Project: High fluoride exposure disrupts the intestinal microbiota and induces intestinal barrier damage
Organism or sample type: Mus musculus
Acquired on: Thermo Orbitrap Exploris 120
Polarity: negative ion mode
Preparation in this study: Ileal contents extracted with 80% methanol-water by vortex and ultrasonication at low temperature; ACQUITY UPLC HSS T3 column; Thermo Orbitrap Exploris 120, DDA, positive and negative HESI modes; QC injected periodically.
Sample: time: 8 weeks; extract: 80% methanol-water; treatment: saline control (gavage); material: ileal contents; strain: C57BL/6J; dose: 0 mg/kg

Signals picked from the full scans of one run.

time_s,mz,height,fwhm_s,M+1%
270,346.579,4.2e5,4,46
270,481.208,1.3e6,6,-
270,309.101,1.0e6,5,-
270,459.252,8.6e5,2,-
270,655.368,7.6e5,4,43
270,503.336,6.1e5,3,-
270,366.174,6.0e5,2,-
270,589.163,5.5e5,6,-
270,405.188,4.6e5,2,-
270,469.226,2.2e6,9,34
270,287.105,4.2e5,10,-
270,675.303,4.0e5,4,-
271,481.316,1.5e6,3,38
271,529.772,2.6e6,2,24
271,561.309,1.6e6,8,36
271,499.272,1.5e6,4,-
271,661.358,9.5e5,2,42
271,653.353,5.5e5,4,-
271,513.342,4.4e5,4,-
271,952.544,3.0e6,3,60
271,89.024,2.9e6,31,-
271,979.592,1.7e6,2,66
271,500.279,1.5e6,3,-
271,572.325,1.4e6,5,36
271,527.295,7.4e5,2,-
271,419.228,7.0e5,3,-
271,496.234,5.1e5,5,-
271,581.296,5.1e5,3,-
271,888.583,5.0e5,2,-
271,521.274,4.8e5,3,46
271,574.305,4.3e5,3,-
271,324.181,4.0e5,2,-
271,996.606,3.9e5,2,-
271,761.925,3.9e5,1,-
271,961.581,2.9e6,2,54
271,929.609,2.1e6,1,48
271,525.270,1.6e6,2,-
271,553.302,1.3e6,3,-
271,390.195,8.6e5,5,-
271,506.347,4.2e5,2,-
272,831.561,1.0e6,1,48
272,733.414,9.5e5,2,82
272,526.282,6.8e5,4,-
272,496.311,4.8e5,5,-
272,625.358,2.0e6,3,34
272,922.570,2.0e6,2,57
272,939.587,8.8e5,2,-
272,283.155,8.5e5,3,-
272,865.551,7.3e5,2,77
272,704.903,3.8e6,2,76
272,443.256,3.3e6,3,27
272,541.210,1.8e6,3,34
272,161.045,1.1e6,37,-
272,485.292,9.2e5,2,-
272,555.211,7.7e5,5,42
272,470.276,6.9e5,2,-
272,909.045,5.5e5,2,127
272,90.731,5.5e5,2,-
272,113.322,3.8e5,1,-
273,448.306,3.0e6,2,29
273,525.215,2.9e6,3,38
273,851.544,9.8e5,2,55
273,675.208,9.6e5,3,44
273,507.204,7.3e5,3,-
273,497.312,7.2e5,2,-
273,492.763,6.9e5,2,-
273,565.302,6.3e5,3,-
273,571.314,6.2e5,8,-
273,721.213,6.0e5,3,-
273,431.227,4.5e5,3,-
273,816.068,4.3e5,2,-
273,548.230,3.9e5,1,-
273,363.217,3.4e6,2,25
273,596.198,1.7e6,12,48
273,385.131,1.2e6,6,-
273,475.268,1.1e6,2,28
273,771.503,6.3e5,1,-
273,940.589,5.8e5,2,-
273,476.301,4.6e5,3,-
273,508.206,4.2e5,2,-
273,611.379,4.0e5,3,-
273,837.548,3.9e5,1,-
273,811.535,1.4e6,2,59
273,463.142,6.7e5,2,37
273,463.197,4.9e5,3,-
273,403.248,3.6e6,2,27
273,351.217,2.3e6,2,20
273,527.267,1.7e6,10,46
273,489.321,1.0e6,3,41
273,560.272,5.8e5,5,-
273,630.308,5.6e5,6,-
273,297.109,5.4e5,7,-
273,381.028,5.2e5,2,-
273,509.238,4.2e5,3,-
273,640.350,4.1e5,2,-
274,457.227,6.1e5,5,-
274,498.744,5.7e5,2,-
274,260.108,5.6e5,7,-
274,501.322,5.0e5,2,-
274,620.791,4.7e5,2,71
274,414.212,3.9e5,1,-
274,509.311,1.1e6,3,34
274,463.306,1.0e6,3,-
274,613.267,5.5e5,5,-
274,747.267,4.0e5,4,-
274,465.322,3.4e6,2,28
274,511.327,3.0e6,3,32
274,461.290,1.8e6,3,-
274,285.207,1.0e6,2,-
274,661.358,7.8e5,3,-
274,540.335,7.7e5,5,39
274,902.545,7.1e5,2,63
274,401.218,6.2e5,4,-
274,231.931,5.6e5,19,-
274,541.282,4.9e5,3,-
274,669.384,4.7e5,10,-
275,342.174,1.6e6,2,-
275,115.920,1.3e6,12,-
275,428.301,1.2e6,2,30
275,617.331,1.1e6,3,50
275,964.614,9.6e5,3,-
275,488.309,6.7e5,4,-
275,555.297,6.1e5,6,-
275,568.328,5.3e5,4,-
275,457.207,4.1e5,2,-
275,287.222,2.6e6,2,18
275,343.176,2.2e6,2,16
275,627.372,6.1e5,6,-
275,995.569,6.0e5,5,-
275,225.061,7.1e5,85,-
275,601.230,4.9e5,4,-
275,631.312,4.3e5,6,-
275,599.216,3.5e6,5,-
275,197.808,2.7e6,6,-
275,425.181,2.6e6,3,25
275,997.584,1.6e6,5,61
275,609.362,5.4e5,5,-
275,457.153,4.8e5,5,-
275,470.276,4.6e5,2,-
275,452.300,4.0e5,2,-
275,411.202,3.9e5,3,-
276,487.306,2.0e6,4,-
276,498.350,1.3e6,5,-
276,566.275,1.3e6,5,-
276,379.247,1.1e6,2,31
276,639.373,1.1e6,5,43
276,499.340,9.6e5,5,-
276,499.253,8.1e5,5,-
276,239.165,7.5e5,3,-
276,153.868,7.4e5,6,-
276,497.995,7.0e5,2,-
276,498.199,6.2e5,5,-
276,549.307,5.2e5,3,-
276,513.342,5.2e5,2,-
276,207.994,4.5e5,4,-
276,520.363,4.2e5,1,-
276,655.404,1.1e6,4,38
276,645.327,8.2e5,4,45
276,499.329,7.6e5,4,-
276,279.766,7.3e5,7,-
276,155.865,5.9e5,5,-
276,221.587,5.6e5,12,-
276,545.313,5.4e5,5,-
276,638.244,5.2e5,2,-
276,481.316,1.8e6,3,40
276,551.322,1.4e6,3,32
276,600.217,1.2e6,5,-
276,370.168,6.2e5,6,-
276,578.244,5.7e5,5,-
276,621.326,5.5e5,3,-
277,558.310,3.4e6,2,27
277,195.810,2.3e6,6,-
277,199.805,1.0e6,6,-
277,540.299,9.3e5,6,-
277,277.770,8.3e5,7,-
277,311.168,5.6e5,13,-
277,556.298,5.2e5,4,-
277,329.233,4.2e5,2,-
277,646.218,7.3e5,5,-
277,255.160,5.8e5,3,-
277,474.231,4.7e5,5,-
277,648.213,4.6e5,5,-
277,630.241,4.3e5,2,-
277,375.184,3.4e6,6,21
277,601.302,2.1e6,4,37
277,136.891,2.0e6,19,-
277,661.322,1.9e6,3,43
277,315.624,8.8e5,8,27
277,319.175,7.6e5,2,-
277,661.276,7.1e5,30,56
277,498.743,6.8e5,3,-
277,498.212,6.6e5,3,-
277,505.317,5.9e5,5,-
277,128.010,5.6e5,13,-
277,441.212,4.1e5,3,-
277,192.928,3.9e5,13,-
278,537.270,3.5e6,2,34
278,439.269,3.5e6,2,23
278,449.254,3.1e6,2,27
278,403.248,2.1e6,2,42
278,386.236,1.7e6,29,-
278,892.560,1.3e6,2,41
278,509.239,7.4e5,2,-
278,554.347,7.3e5,2,32
278,493.752,7.3e5,2,-
278,175.024,7.2e5,2,-
278,611.379,6.8e5,2,42
278,591.189,6.8e5,2,-
278,633.329,4.4e5,3,-
278,313.119,4.0e5,2,-
278,429.240,4.0e5,2,-
278,506.347,1.4e6,2,-
278,600.321,1.3e6,3,-
278,990.559,1.1e6,2,57
278,606.319,7.7e5,2,-
278,542.752,6.3e5,2,-
278,289.617,5.4e5,4,-
278,965.619,4.5e5,5,-
278,659.343,1.6e6,2,37
278,316.632,1.5e6,4,-
278,536.303,1.2e6,2,30
278,670.267,1.0e6,2,60
278,234.819,9.0e5,5,-
278,582.292,8.8e5,2,83
278,509.310,8.7e5,2,31
278,625.358,6.5e5,3,36
278,607.419,4.5e5,6,-
278,411.240,4.3e5,5,-
278,236.817,4.1e5,5,-
278,317.640,4.0e5,2,-
279,641.353,2.5e6,2,28
279,510.289,2.1e6,3,26
279,513.290,6.3e5,3,-
279,305.626,5.2e5,4,-
279,608.317,4.4e5,2,-
279,667.368,4.2e5,12,-
279,635.343,4.2e5,3,-
279,473.253,1.2e6,1,30
279,464.303,5.8e5,4,-
279,480.278,5.4e5,3,-
279,316.778,4.4e5,4,-
279,976.613,3.2e6,1,75
279,897.535,1.8e6,1,57
279,893.507,1.8e6,2,51
279,799.534,1.7e6,2,52
279,491.755,1.1e6,3,-
279,605.114,1.1e6,2,-
279,906.023,1.1e6,1,-
279,877.511,8.5e5,1,-
279,214.859,5.3e5,4,-
279,218.852,4.3e5,7,-
279,653.389,4.2e5,6,-
279,523.200,3.0e6,2,27
279,90.506,2.4e6,2,-
279,937.570,2.4e6,3,46
279,847.512,2.3e6,1,50
279,100.508,2.1e6,3,-
279,833.517,1.2e6,2,49
279,100.619,1.2e6,3,-
279,468.260,1.0e6,3,-
279,920.554,9.8e5,3,79
279,884.588,8.1e5,2,-
279,694.892,7.2e5,2,57
279,489.269,5.9e5,2,-
279,101.317,5.2e5,2,-
279,637.356,5.1e5,5,-
280,908.037,2.3e6,3,-
280,368.189,1.9e6,3,-
280,90.169,1.8e6,2,-
280,112.818,6.3e5,2,-
280,202.886,5.3e5,1,-
280,497.239,5.2e5,2,-
280,553.301,1.3e6,2,-
280,852.528,8.4e5,1,-
280,432.221,7.0e5,20,-
280,863.533,6.2e5,1,-
280,496.249,5.9e5,2,-
280,132.923,1.8e6,3,-
280,869.576,1.5e6,3,68
280,871.590,1.3e6,3,59
280,907.029,1.3e6,3,-
280,203.390,6.5e5,2,-
280,415.196,6.2e5,5,-
280,113.321,5.7e5,3,-
280,105.019,4.1e5,3,-
280,507.205,3.8e6,3,52
280,90.619,2.7e6,2,-
280,90.731,1.5e6,3,-
280,409.286,1.3e6,3,-
280,502.263,7.8e5,3,-
280,496.297,7.0e5,3,-
280,835.532,6.7e5,4,-
280,90.842,4.4e5,2,-
281,909.042,1.7e6,3,36
281,939.583,1.2e6,4,-
281,470.275,1.1e6,3,-
281,931.487,9.0e5,2,-
281,556.318,8.4e5,2,-
281,696.904,7.5e5,3,-
281,433.242,4.2e5,2,-
281,815.060,1.2e6,2,-
281,623.342,9.7e5,3,50
281,962.600,8.4e5,5,-
281,922.567,5.6e5,4,-
281,453.537,5.3e5,2,-
281,443.256,3.5e6,3,32
281,466.226,2.3e6,4,27
281,634.304,1.7e6,8,-
281,933.498,9.3e5,3,-
281,492.763,8.9e5,3,-
281,611.380,8.0e5,2,-
281,695.895,8.0e5,3,-
281,621.325,6.8e5,2,-
281,895.519,5.8e5,4,-
282,499.340,1.5e6,5,-
282,100.731,9.6e5,3,-
282,852.543,9.0e5,2,-
282,392.210,7.5e5,5,-
282,473.252,6.6e5,2,-
282,124.570,5.9e5,5,-
282,632.287,5.4e5,4,-
282,928.553,4.5e5,1,-
282,124.824,4.4e5,2,-
282,124.573,1.3e6,5,-
282,607.129,7.2e5,2,-
282,963.602,6.8e5,4,-
282,446.289,5.2e5,2,-
282,520.773,4.3e5,3,-
282,448.307,1.1e6,2,-
282,307.120,9.0e5,7,-
282,964.612,8.9e5,3,-
282,492.761,8.1e5,3,-
282,555.210,7.9e5,2,-
282,344.189,7.0e5,3,-
282,873.601,6.7e5,3,-
282,647.342,3.7e6,3,39
282,403.248,1.3e6,3,-
282,508.274,7.8e5,4,-
282,940.587,6.7e5,4,-
282,596.218,5.3e5,5,-
282,346.168,4.9e5,3,-
282,474.230,4.0e5,5,-
283,997.584,2.9e6,4,54
283,511.327,1.1e6,3,32
283,593.360,8.9e5,2,-
283,449.254,7.6e5,3,-
283,601.230,6.1e5,5,-
283,286.603,5.1e5,6,-
283,464.301,5.0e5,3,-
283,505.316,8.9e5,3,43
283,456.250,7.1e5,5,-
283,640.377,5.8e5,3,-
283,488.240,5.3e5,4,-
283,136.891,2.4e6,13,-
283,195.810,2.2e6,8,-
283,465.322,1.3e6,3,26
283,566.274,1.2e6,5,43
283,635.308,7.8e5,8,-
283,445.243,6.9e5,2,-
283,605.333,4.9e5,3,-
283,617.251,4.7e5,6,-
283,458.266,4.4e5,3,-
284,297.615,3.2e6,12,37
284,617.331,1.2e6,3,39
284,153.868,9.3e5,8,-
284,260.108,6.7e5,13,-
284,155.865,6.6e5,8,-
284,479.338,5.6e5,3,-
284,647.221,5.6e5,3,-
284,311.222,5.4e5,3,-
284,557.276,4.6e5,2,-
284,578.246,4.4e5,10,-
284,207.994,4.3e5,8,-
284,197.808,2.7e6,8,-
284,371.290,1.8e6,2,29
284,455.246,1.8e6,7,-
284,231.931,6.2e5,12,-
284,648.214,6.0e5,3,-
284,329.233,3.8e5,3,-
284,316.632,1.5e6,11,-
284,199.805,1.3e6,8,-
284,639.372,1.1e6,4,-
284,481.315,9.7e5,3,26
284,315.624,7.8e5,9,-
284,516.288,5.8e5,7,-
284,393.191,5.8e5,3,-
284,489.269,5.5e5,3,-
284,537.269,5.2e5,2,-
284,535.290,4.3e5,2,-
284,476.246,2.7e6,11,36
284,295.609,2.5e6,12,-
284,471.309,8.8e5,3,43
284,646.218,8.5e5,7,-
284,498.199,6.1e5,3,-
284,633.362,5.6e5,2,-
284,701.223,4.9e5,2,-
284,498.569,4.1e5,1,-
285,535.254,2.8e6,3,36
285,540.335,1.0e6,7,46
285,629.332,9.4e5,2,37
